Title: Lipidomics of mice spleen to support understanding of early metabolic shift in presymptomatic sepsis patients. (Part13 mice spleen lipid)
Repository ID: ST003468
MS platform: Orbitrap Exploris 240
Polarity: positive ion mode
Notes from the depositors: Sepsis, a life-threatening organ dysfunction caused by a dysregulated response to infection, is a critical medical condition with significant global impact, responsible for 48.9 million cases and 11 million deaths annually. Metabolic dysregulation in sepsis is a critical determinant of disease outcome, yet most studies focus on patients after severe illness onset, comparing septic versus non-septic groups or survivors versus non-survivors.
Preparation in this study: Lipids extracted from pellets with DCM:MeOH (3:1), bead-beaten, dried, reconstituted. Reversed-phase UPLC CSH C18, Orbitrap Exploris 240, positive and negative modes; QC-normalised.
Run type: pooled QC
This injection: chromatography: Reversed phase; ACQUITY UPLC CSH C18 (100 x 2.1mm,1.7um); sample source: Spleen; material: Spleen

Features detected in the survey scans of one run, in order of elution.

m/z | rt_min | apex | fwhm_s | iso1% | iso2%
631.175 | 1.87 | 1.0e6 | 5 | - | -
672.526 | 1.87 | 5.4e5 | 4 | 28 | -
506.087 | 1.88 | 1.9e6 | 5 | - | -
507.084 | 1.88 | 1.4e6 | 5 | 32 | -
428.373 | 1.89 | 6.7e6 | 5 | 28 | 4
540.124 | 1.89 | 5.4e6 | 4 | 48 | 31
568.155 | 1.89 | 4.2e6 | 4 | 51 | 35
561.053 | 1.89 | 1.6e6 | 4 | 40 | 34
545.079 | 1.89 | 1.3e6 | 3 | - | -
582.171 | 1.89 | 1.1e6 | 4 | 59 | 24
408.293 | 1.91 | 1.9e6 | 4 | 27 | -
470.215 | 1.91 | 1.0e6 | 4 | 29 | 45
628.500 | 1.91 | 6.0e5 | 4 | 37 | -
369.384 | 1.92 | 1.6e6 | 4 | 23 | 3
427.303 | 1.93 | 6.9e5 | 4 | 20 | -
387.311 | 1.93 | 6.6e5 | 4 | 22 | -
454.389 | 1.95 | 1.6e6 | 3 | 32 | -
369.200 | 1.96 | 8.8e5 | 2 | - | -
584.473 | 1.96 | 6.9e5 | 3 | 35 | -
298.347 | 2.01 | 6.3e6 | 4 | - | -
268.978 | 2.01 | 6.2e6 | 5 | - | -
316.094 | 2.01 | 5.5e6 | 5 | - | -
599.222 | 2.01 | 3.9e6 | 6 | - | -
429.089 | 2.01 | 3.7e6 | 6 | - | -
536.166 | 2.01 | 3.5e6 | 6 | - | -
250.038 | 2.01 | 3.3e6 | 5 | - | -
341.055 | 2.01 | 3.3e6 | 5 | - | -
317.090 | 2.01 | 2.9e6 | 5 | - | -
229.001 | 2.01 | 2.2e6 | 7 | - | -
248.059 | 2.02 | 6.3e6 | 6 | - | -
568.192 | 2.02 | 6.1e6 | 5 | - | -
504.109 | 2.02 | 3.9e6 | 5 | - | -
227.450 | 2.02 | 3.3e6 | 5 | - | -
207.033 | 2.02 | 3.1e6 | 6 | - | -
430.090 | 2.02 | 2.4e6 | 7 | - | -
209.011 | 2.02 | 1.7e6 | 4 | - | -
561.130 | 2.03 | 7.2e6 | 7 | 40 | -
503.108 | 2.03 | 6.8e6 | 5 | - | -
577.103 | 2.03 | 6.7e6 | 9 | 34 | -
267.000 | 2.03 | 4.8e6 | 5 | - | -
482.324 | 2.03 | 4.6e6 | 5 | - | -
227.040 | 2.03 | 4.3e6 | 6 | - | -
581.189 | 2.03 | 2.1e6 | 6 | - | -
226.042 | 2.04 | 2.9e6 | 6 | - | -
505.106 | 2.04 | 2.2e6 | 5 | - | -
224.068 | 2.06 | 2.3e6 | 4 | - | -
569.192 | 2.06 | 1.9e6 | 5 | - | -
227.453 | 2.08 | 6.6e5 | 3 | - | -
617.141 | 2.09 | 1.4e6 | 5 | 38 | -
542.121 | 2.09 | 1.3e6 | 3 | - | -
597.116 | 2.11 | 4.5e6 | 5 | 56 | 46
523.097 | 2.11 | 3.9e6 | 5 | 41 | 33
480.157 | 2.12 | 1.7e6 | 10 | - | -
452.395 | 2.12 | 1.2e6 | 3 | - | -
568.157 | 2.12 | 8.1e5 | 4 | - | -
642.174 | 2.12 | 7.4e5 | 3 | - | -
892.439 | 2.15 | 1.2e6 | 2 | 79 | 59
388.394 | 2.15 | 7.7e5 | 48 | - | -
690.141 | 2.16 | 1.7e6 | 4 | 59 | 42
580.106 | 2.16 | 9.0e5 | 12 | - | -
633.152 | 2.16 | 6.1e5 | 5 | - | -
283.030 | 2.16 | 5.0e5 | 8 | - | -
913.369 | 2.16 | 4.9e5 | 5 | - | -
499.189 | 2.17 | 6.4e5 | 6 | - | -
425.222 | 2.17 | 5.0e5 | 6 | - | -
515.396 | 2.18 | 5.6e6 | 3 | 52 | -
415.237 | 2.18 | 5.2e6 | 5 | 19 | 3
713.512 | 2.18 | 3.4e6 | 3 | 35 | 10
690.533 | 2.18 | 3.0e6 | 5 | - | -
313.274 | 2.18 | 2.4e6 | 4 | 30 | -
714.473 | 2.18 | 2.0e6 | 5 | 44 | 12
331.284 | 2.18 | 1.8e6 | 4 | 26 | -
735.485 | 2.18 | 1.5e6 | 3 | 37 | 32
685.520 | 2.18 | 1.4e6 | 4 | 33 | -
762.504 | 2.18 | 1.1e6 | 3 | 50 | -
1037.772 | 2.18 | 1.0e6 | 3 | - | -
669.156 | 2.18 | 9.3e5 | 5 | 67 | -
706.507 | 2.18 | 8.7e5 | 5 | - | -
729.536 | 2.18 | 7.5e5 | 3 | 58 | -
371.240 | 2.18 | 7.1e5 | 5 | - | -
798.426 | 2.18 | 6.7e5 | 4 | 53 | -
399.259 | 2.18 | 6.1e5 | 5 | - | -
705.587 | 2.18 | 5.2e5 | 3 | - | -
769.472 | 2.18 | 5.2e5 | 4 | - | -
685.578 | 2.19 | 3.7e6 | 5 | - | -
707.503 | 2.19 | 3.4e6 | 5 | 39 | 12
429.089 | 2.19 | 2.7e6 | 6 | 41 | 24
683.544 | 2.19 | 1.6e6 | 3 | - | -
373.081 | 2.19 | 1.6e6 | 6 | 34 | 21
241.074 | 2.19 | 1.2e6 | 5 | - | -
630.173 | 2.19 | 1.0e6 | 6 | 56 | -
632.151 | 2.19 | 9.9e5 | 6 | - | -
712.515 | 2.19 | 7.4e5 | 3 | - | -
797.476 | 2.19 | 7.0e5 | 5 | 48 | -
704.585 | 2.19 | 6.0e5 | 5 | - | -
533.280 | 2.21 | 8.4e5 | 3 | 45 | -
483.225 | 2.21 | 7.4e5 | 7 | - | -
597.116 | 2.22 | 5.1e6 | 4 | 45 | 40
615.143 | 2.22 | 4.4e6 | 5 | - | -
616.142 | 2.22 | 3.3e6 | 4 | - | -
714.605 | 2.22 | 9.7e5 | 4 | - | -
408.308 | 2.24 | 2.6e6 | 3 | 24 | -
742.637 | 2.24 | 1.1e6 | 5 | 53 | -
211.169 | 2.24 | 6.6e5 | 4 | - | -
581.104 | 2.24 | 6.2e5 | 5 | 43 | -
285.010 | 2.24 | 5.3e5 | 6 | - | -
618.139 | 2.24 | 5.3e5 | 4 | - | -
878.387 | 2.24 | 5.2e5 | 3 | - | -
579.427 | 2.24 | 5.1e5 | 3 | 49 | -
505.087 | 2.25 | 4.2e6 | 5 | 39 | 29
228.196 | 2.25 | 3.2e6 | 4 | 15 | -
375.096 | 2.25 | 2.8e6 | 5 | 23 | -
459.416 | 2.25 | 2.5e6 | 4 | 36 | -
431.159 | 2.25 | 2.1e6 | 3 | 27 | 18
431.384 | 2.25 | 1.9e6 | 5 | 29 | -
445.400 | 2.25 | 1.4e6 | 3 | 24 | -
490.232 | 2.25 | 8.7e5 | 4 | 37 | -
250.178 | 2.25 | 8.0e5 | 4 | - | -
424.282 | 2.25 | 8.0e5 | 4 | - | -
469.114 | 2.25 | 6.0e5 | 3 | - | -
226.180 | 2.25 | 5.5e5 | 4 | - | -
476.217 | 2.26 | 5.1e6 | 4 | 36 | 21
575.105 | 2.26 | 8.6e5 | 8 | - | -
718.172 | 2.27 | 2.2e6 | 5 | 62 | 43
711.070 | 2.27 | 7.6e5 | 4 | 59 | 48
732.187 | 2.28 | 9.9e5 | 4 | 65 | 39
595.137 | 2.28 | 6.7e5 | 5 | - | -
596.138 | 2.28 | 5.1e5 | 3 | - | -
658.206 | 2.28 | 4.9e5 | 5 | - | -
568.155 | 2.29 | 4.2e6 | 5 | 51 | 35
561.053 | 2.29 | 1.7e6 | 4 | 46 | 38
582.172 | 2.29 | 1.3e6 | 4 | 54 | 26
489.056 | 2.29 | 5.9e5 | 9 | - | -
545.079 | 2.30 | 1.2e6 | 5 | 41 | -
521.117 | 2.30 | 9.7e5 | 5 | 45 | -
522.204 | 2.31 | 5.5e5 | 9 | 34 | -
446.121 | 2.32 | 1.9e6 | 5 | - | -
494.173 | 2.32 | 1.5e6 | 4 | 48 | 27
477.146 | 2.32 | 6.7e5 | 4 | 41 | 32
874.483 | 2.34 | 1.0e6 | 4 | 63 | 43
424.415 | 2.36 | 1.4e6 | 4 | 29 | 5
466.329 | 2.36 | 1.0e6 | 5 | 26 | -
463.131 | 2.37 | 4.8e6 | 7 | 40 | 25
480.157 | 2.37 | 4.2e6 | 5 | 39 | 24
547.083 | 2.37 | 1.8e6 | 5 | 41 | 27
760.256 | 2.37 | 7.3e5 | 6 | - | -
630.173 | 2.37 | 6.0e5 | 4 | 57 | 37
704.193 | 2.38 | 5.2e6 | 5 | 62 | 50
669.156 | 2.38 | 9.4e5 | 6 | 57 | 43
415.037 | 2.38 | 8.7e5 | 9 | 29 | -
687.166 | 2.38 | 8.6e5 | 5 | 59 | 50
761.256 | 2.38 | 6.0e5 | 7 | 66 | 33
732.225 | 2.38 | 5.5e5 | 7 | 68 | 64
466.426 | 2.39 | 7.0e5 | 5 | 28 | -
431.068 | 2.39 | 6.7e5 | 10 | 43 | 24
623.063 | 2.39 | 4.9e5 | 5 | 51 | -
597.116 | 2.40 | 5.7e6 | 5 | 55 | 37
579.106 | 2.40 | 2.5e6 | 6 | 51 | 42
746.203 | 2.42 | 9.7e5 | 4 | 73 | 55
732.187 | 2.42 | 5.5e5 | 3 | 45 | 43
299.062 | 2.43 | 3.2e6 | 6 | - | -
357.049 | 2.43 | 1.9e6 | 5 | 32 | 16
718.173 | 2.43 | 1.8e6 | 4 | 57 | 46
540.148 | 2.43 | 1.3e6 | 5 | 31 | 9
359.028 | 2.43 | 8.6e5 | 5 | 20 | 17
433.084 | 2.43 | 7.8e5 | 5 | 25 | -
489.146 | 2.43 | 7.1e5 | 4 | - | -
241.074 | 2.43 | 6.3e5 | 4 | - | -
559.131 | 2.44 | 3.8e6 | 5 | 50 | 34
596.223 | 2.44 | 3.7e6 | 5 | 55 | 33
575.105 | 2.44 | 2.7e6 | 5 | 54 | 44
431.384 | 2.44 | 2.7e6 | 4 | 26 | 5
568.192 | 2.44 | 1.2e6 | 3 | 45 | 29
610.239 | 2.44 | 8.2e5 | 4 | 49 | 31
300.061 | 2.44 | 5.8e5 | 5 | - | -
459.416 | 2.45 | 2.5e6 | 4 | 29 | 5
228.196 | 2.45 | 2.0e6 | 4 | 13 | -
244.191 | 2.45 | 8.0e5 | 4 | 18 | -
445.400 | 2.45 | 7.5e5 | 4 | 35 | -
250.178 | 2.45 | 5.9e5 | 4 | - | -
484.436 | 2.46 | 9.1e5 | 5 | 33 | -
704.193 | 2.52 | 3.0e6 | 6 | 60 | 49
614.143 | 2.56 | 5.8e6 | 5 | 55 | 39
597.116 | 2.56 | 4.0e6 | 5 | 55 | 41
642.174 | 2.56 | 8.7e5 | 5 | 58 | 44
224.128 | 2.56 | 8.5e5 | 49 | - | -
469.081 | 2.61 | 5.6e6 | 5 | 38 | 27
485.055 | 2.61 | 1.8e6 | 5 | 39 | 30
431.068 | 2.61 | 8.9e5 | 7 | 35 | 22
547.402 | 2.61 | 8.1e5 | 4 | 37 | -
429.089 | 2.62 | 6.1e6 | 5 | 38 | 21
464.126 | 2.62 | 4.5e6 | 5 | 45 | 25
340.394 | 2.65 | 6.5e5 | 5 | 27 | -
519.139 | 2.66 | 3.7e6 | 5 | 50 | 32
461.115 | 2.66 | 6.7e5 | 4 | 42 | 26
410.399 | 2.67 | 1.8e6 | 4 | 29 | 4
705.193 | 2.67 | 1.2e6 | 7 | - | -
690.140 | 2.69 | 2.2e6 | 4 | 61 | 46
297.279 | 2.74 | 6.2e5 | 5 | 22 | -
530.376 | 2.75 | 8.9e5 | 5 | 35 | 8
